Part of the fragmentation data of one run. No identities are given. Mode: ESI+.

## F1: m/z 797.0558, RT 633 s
m/z 89.063=32; 133.090=40; 177.118=35; 183.179=39; 184.079=1000; 185.081=53; 199.175=67; 227.207=455; 228.211=81; 239.242=23; 255.238=312; 256.241=76; 283.271=526; 284.275=97; 311.304=78; 375.214=22; 393.220=22; 437.247=32; 481.275=40; 655.588=32; 794.629=106; 795.543=22

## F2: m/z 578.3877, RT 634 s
m/z 227.207=69; 228.210=15; 255.240=62; 256.240=11; 578.388=1000

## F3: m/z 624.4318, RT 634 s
m/z 227.207=18; 255.239=14; 331.964=11; 393.981=22; 413.987=14; 415.985=14; 455.999=15; 476.008=20; 478.003=37; 540.022=97; 541.025=14; 558.033=34; 622.047=1000; 622.415=241; 622.918=160; 624.430=76

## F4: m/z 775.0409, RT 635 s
m/z 89.062=32; 133.090=82; 183.177=25; 184.078=1000; 185.083=117; 186.081=37; 199.176=62; 227.207=602; 228.210=58; 239.244=31; 255.239=388; 256.243=93; 283.270=520; 284.274=108; 311.303=116; 387.303=26; 437.245=25; 481.273=38; 733.539=32; 771.629=60; 772.528=31; 772.625=47

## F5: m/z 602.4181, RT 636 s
m/z 109.104=6; 199.176=7; 227.206=117; 228.211=18; 255.238=130; 256.244=24; 283.277=7; 311.303=6; 333.202=8; 600.401=278; 600.783=5; 600.904=199; 602.417=1000

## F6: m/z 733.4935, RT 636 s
m/z 125.002=20; 133.089=18; 184.079=1000; 185.081=67; 227.207=122; 228.210=16; 255.239=87; 256.239=11; 283.271=119; 284.276=31; 337.281=12; 338.286=15; 339.289=11; 730.595=10; 731.482=14; 733.492=896

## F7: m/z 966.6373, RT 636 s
m/z 127.116=9; 133.091=19; 171.143=225; 172.146=20; 177.118=14; 183.178=16; 199.174=57; 200.180=9; 227.207=480; 228.211=75; 255.240=31; 271.231=8; 487.337=10; 531.364=7; 707.476=8; 878.587=10; 879.088=20; 879.587=13; 880.093=8; 964.156=49; 964.663=59; 966.638=1000

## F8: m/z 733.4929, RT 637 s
m/z 125.003=22; 133.090=15; 184.078=1000; 185.082=67; 199.176=11; 227.208=108; 228.212=20; 255.240=56; 256.243=13; 283.271=93; 284.275=26; 311.302=15; 337.285=13; 338.284=22; 731.469=12; 733.491=727

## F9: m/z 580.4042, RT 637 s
m/z 227.206=62; 228.213=16; 255.240=74; 256.246=18; 310.321=7; 377.225=6; 578.387=92; 578.888=49; 580.405=1000

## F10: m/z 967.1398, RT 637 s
m/z 133.089=14; 171.143=169; 172.146=28; 183.180=16; 199.175=50; 227.207=377; 228.211=64; 255.240=25; 283.269=9; 309.288=7; 481.277=11; 487.335=7; 531.367=12; 569.333=8; 575.385=7; 663.455=7; 879.078=9; 879.582=11; 964.158=34; 964.658=49; 965.159=22; 967.139=1000

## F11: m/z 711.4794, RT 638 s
m/z 89.062=14; 95.089=12; 109.105=11; 123.119=11; 133.089=17; 151.155=10; 184.077=16; 199.175=24; 227.205=104; 228.212=18; 255.241=70; 256.244=20; 283.229=13; 283.270=142; 284.276=18; 311.303=23; 339.299=17; 378.287=12; 437.248=11; 708.474=23; 709.488=12; 711.478=1000

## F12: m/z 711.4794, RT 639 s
m/z 109.105=11; 184.079=23; 186.083=11; 211.213=13; 227.207=116; 228.212=16; 255.239=69; 256.239=28; 283.271=113; 284.276=41; 311.303=29; 339.300=33; 708.475=17; 708.793=12; 709.468=12; 711.478=1000

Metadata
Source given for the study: food metagenome
Instrument: maXis
Preparation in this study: Standard ethanol extraction; C18 reversed-phase UHPLC; Bruker maXis Impact Q-TOF, positive polarity data-dependent MS/MS.
Sample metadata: extract: ethanol; material: pork product; treatment: cooked; method: C18 RP-UHPLC, positive polarity, Bruker maXis Impact
Project: GFOP - Food - Plate5 meat
